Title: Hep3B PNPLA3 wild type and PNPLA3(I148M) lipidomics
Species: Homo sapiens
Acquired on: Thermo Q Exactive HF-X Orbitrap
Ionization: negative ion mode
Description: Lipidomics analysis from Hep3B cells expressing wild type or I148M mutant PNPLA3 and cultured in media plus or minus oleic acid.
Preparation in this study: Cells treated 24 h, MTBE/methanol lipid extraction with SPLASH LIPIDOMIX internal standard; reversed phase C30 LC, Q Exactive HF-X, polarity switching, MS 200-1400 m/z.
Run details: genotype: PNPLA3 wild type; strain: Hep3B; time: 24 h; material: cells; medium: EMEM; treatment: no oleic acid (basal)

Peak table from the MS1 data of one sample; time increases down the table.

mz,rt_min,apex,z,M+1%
886.5204,13.76,5.5e4,1,56
1054.5535,13.76,3.9e4,-,-
878.5161,13.76,3.8e4,-,-
202.9285,13.76,3.8e4,-,-
217.1123,13.76,3.7e4,-,-
818.5352,13.77,1.0e5,1,61
818.5243,13.77,7.6e4,1,67
239.1287,13.77,4.0e4,-,-
666.5102,13.79,7.9e4,-,-
803.5645,13.81,2.8e5,-,-
1399.8675,13.81,7.4e4,1,62
848.5429,13.82,2.0e5,1,49
838.5978,13.82,1.6e5,-,-
1014.7112,13.82,1.4e5,1,55
594.5471,13.82,1.3e5,1,35
662.5347,13.82,5.2e4,-,-
1218.7334,13.82,4.8e4,1,81
962.6789,13.82,4.2e4,-,-
514.8932,13.82,3.9e4,-,-
916.5308,13.82,3.8e4,-,-
917.5338,13.82,3.7e4,-,-
891.6814,13.83,1.0e5,1,47
207.0883,13.83,6.6e4,-,-
1247.3104,13.83,6.0e4,1,93
1438.8785,13.83,3.6e4,-,-
600.5132,13.85,2.4e5,1,38
868.6071,13.85,2.2e5,1,51
627.5322,13.85,2.1e5,1,47
866.5902,13.87,2.8e5,1,50
564.5361,13.87,2.5e5,1,42
783.5730,13.87,1.7e5,1,38
839.6024,13.87,9.5e4,-,-
702.5440,13.87,8.2e4,1,39
865.6186,13.87,7.8e4,-,-
888.6794,13.87,7.0e4,1,62
724.5219,13.87,5.2e4,-,-
667.5141,13.87,3.9e4,-,-
214.4522,13.88,5.1e4,-,-
1277.8102,13.90,1.5e5,1,69
378.9185,13.90,7.0e4,-,-
636.5586,13.90,5.5e4,-,-
549.2979,13.90,4.1e4,-,-
864.6138,13.91,1.5e5,-,-
1050.6774,13.94,1.8e5,1,66
316.9478,13.94,8.7e4,-,-
719.5864,13.94,6.4e4,-,-
1212.7832,13.94,5.0e4,1,73
1235.7996,13.96,3.4e5,1,70
310.9311,13.96,1.0e5,-,-
241.9961,13.96,7.8e4,-,-
1341.8259,13.96,7.2e4,1,77
446.9058,13.96,4.3e4,-,-
387.1028,13.96,3.9e4,-,-
294.9525,13.96,3.6e4,-,-
764.5812,13.97,3.1e5,1,47
300.0965,13.97,1.1e5,-,-
219.8783,13.97,5.3e4,-,-
220.8772,13.97,5.1e4,-,-
1497.9043,13.97,4.2e4,1,116
776.5457,13.99,2.2e5,-,-
384.9354,13.99,1.5e5,-,-
228.9055,13.99,9.5e4,-,-
212.9105,13.99,6.7e4,-,-
822.6472,13.99,5.8e4,1,43
314.1122,13.99,4.0e4,-,-
1018.7058,13.99,3.6e4,-,-
452.9229,13.99,3.6e4,-,-
868.6530,14.00,2.4e5,1,56
329.0326,14.00,1.7e5,-,-
232.9864,14.00,8.6e4,-,-
929.6138,14.00,8.0e4,1,46
359.0711,14.00,4.4e4,-,-
275.0764,14.00,4.3e4,-,-
430.0690,14.00,4.1e4,-,-
862.6086,14.02,2.0e5,1,54
271.0161,14.02,1.8e5,-,-
904.6189,14.02,1.4e5,1,71
299.9190,14.02,1.3e5,-,-
936.6409,14.02,3.6e4,1,68
988.6946,14.04,1.0e5,1,53
685.5898,14.05,1.7e5,1,50
753.5773,14.05,1.6e5,1,50
930.5465,14.05,1.6e5,1,57
1159.7200,14.05,9.7e4,1,64
792.6070,14.05,8.0e4,-,-
742.6320,14.05,6.5e4,1,61
992.5167,14.05,4.8e4,1,56
1066.5197,14.05,3.9e4,-,-
924.5299,14.07,8.1e4,1,54
998.5336,14.07,7.2e4,1,49
825.6359,14.07,4.7e4,-,-
204.9399,14.07,4.2e4,-,-
908.5571,14.07,3.9e4,1,51
662.5736,14.08,2.2e5,1,42
777.5492,14.08,1.1e5,-,-
778.6364,14.08,8.9e4,1,33
1066.6728,14.08,7.1e4,1,78
950.6095,14.08,6.9e4,-,-
216.8793,14.08,5.1e4,-,-
730.5657,14.09,1.8e5,1,46
244.9853,14.09,1.4e5,-,-
407.1688,14.09,8.5e4,-,-
752.5612,14.09,7.7e4,-,-
912.5779,14.09,7.7e4,-,-
737.5813,14.09,6.0e4,-,-
768.9567,14.09,4.8e4,-,-
714.5447,14.09,4.1e4,-,-
735.5828,14.11,1.4e5,-,-
859.5824,14.11,1.1e5,1,67
264.9344,14.11,7.6e4,-,-
1044.8573,14.11,4.6e4,-,-
595.3254,14.11,4.1e4,-,-
831.5514,14.11,3.8e4,-,-
1017.8387,14.11,3.7e4,-,-
904.5308,14.13,3.2e5,1,58
1095.8532,14.13,2.9e5,1,63
762.6013,14.13,2.1e5,1,53
898.5141,14.13,1.9e5,1,56
870.6223,14.13,1.9e5,-,-
777.6337,14.13,1.7e5,-,-
972.5181,14.13,1.4e5,1,55
966.5007,14.13,1.0e5,1,68
882.5432,14.13,9.4e4,1,50
1538.1157,14.13,8.5e4,1,78
852.5177,14.13,6.4e4,-,-
853.5277,14.13,6.2e4,-,-
1034.4879,14.13,5.7e4,1,79
951.6136,14.13,4.7e4,-,-
826.5170,14.13,4.0e4,-,-
920.5054,14.13,3.9e4,1,78
311.2229,14.13,3.9e4,-,-
224.8800,14.13,3.8e4,-,-
830.5478,14.13,3.6e4,-,-
865.5803,14.14,2.7e5,-,-
1465.8388,14.14,1.8e5,1,75
1351.8449,14.14,1.6e5,1,77
811.5823,14.14,1.2e5,-,-
1040.5044,14.14,7.8e4,1,61
236.9299,14.14,6.8e4,-,-
762.3838,14.14,6.7e4,-,-
774.8030,14.14,6.0e4,-,-
629.4434,14.14,5.9e4,-,-
650.5173,14.14,5.3e4,-,-
768.1736,14.14,4.5e4,-,-
1075.8848,14.14,4.4e4,1,90
720.5903,14.14,4.4e4,-,-
950.5236,14.14,3.9e4,-,-
1387.8223,14.14,3.6e4,-,-
1164.7624,14.16,2.8e5,1,65
1024.6610,14.16,2.1e5,1,81
750.5301,14.16,8.4e4,-,-
657.4751,14.16,5.0e4,-,-
583.5304,14.16,3.7e4,-,-
932.6386,14.17,1.4e5,1,53
991.6579,14.17,8.4e4,1,41
626.5286,14.17,4.6e4,-,-
769.6243,14.19,1.2e5,-,-
590.5517,14.19,9.3e4,-,-
847.6065,14.19,7.6e4,-,-
653.5481,14.19,7.2e4,1,40
894.6256,14.19,5.7e4,-,-
727.6004,14.19,4.3e4,-,-
283.1916,14.19,3.8e4,-,-
826.6410,14.20,2.5e5,1,48
214.4476,14.20,6.3e4,-,-
647.4660,14.20,5.6e4,-,-
913.6025,14.20,3.8e4,-,-
1381.8573,14.20,3.6e4,-,-
897.6318,14.21,2.6e5,1,47
1196.7874,14.21,9.5e4,1,74
912.5942,14.21,3.9e4,-,-
840.6132,14.23,2.2e5,1,51
934.6538,14.23,1.2e5,1,52
1367.8408,14.23,1.1e5,1,67
943.6273,14.23,9.2e4,1,61
1037.5745,14.23,6.1e4,-,-
885.6318,14.23,4.7e4,-,-
886.5604,14.26,7.5e4,-,-
496.4817,14.26,5.2e4,-,-
965.6434,14.27,2.7e5,1,63
871.6182,14.27,2.6e5,1,57
888.5735,14.27,2.1e5,1,52
866.6291,14.27,9.0e4,-,-
916.6099,14.29,1.6e5,-,-
939.6048,14.29,5.9e4,-,-
486.9968,14.29,4.4e4,-,-
528.4699,14.29,3.9e4,-,-
906.6229,14.30,1.8e5,1,49
786.5276,14.30,1.6e5,1,37
906.5458,14.30,1.0e5,-,-
239.0923,14.30,5.0e4,-,-
743.6044,14.32,1.6e5,-,-
688.5893,14.32,1.4e5,1,49
942.5670,14.32,1.3e5,1,49
833.0541,14.32,9.2e4,-,-
994.5978,14.32,9.1e4,-,-
1558.1779,14.33,1.8e5,-,-
1646.2325,14.33,1.3e5,-,-
1265.8096,14.33,1.0e5,1,55
936.5508,14.33,9.4e4,-,-
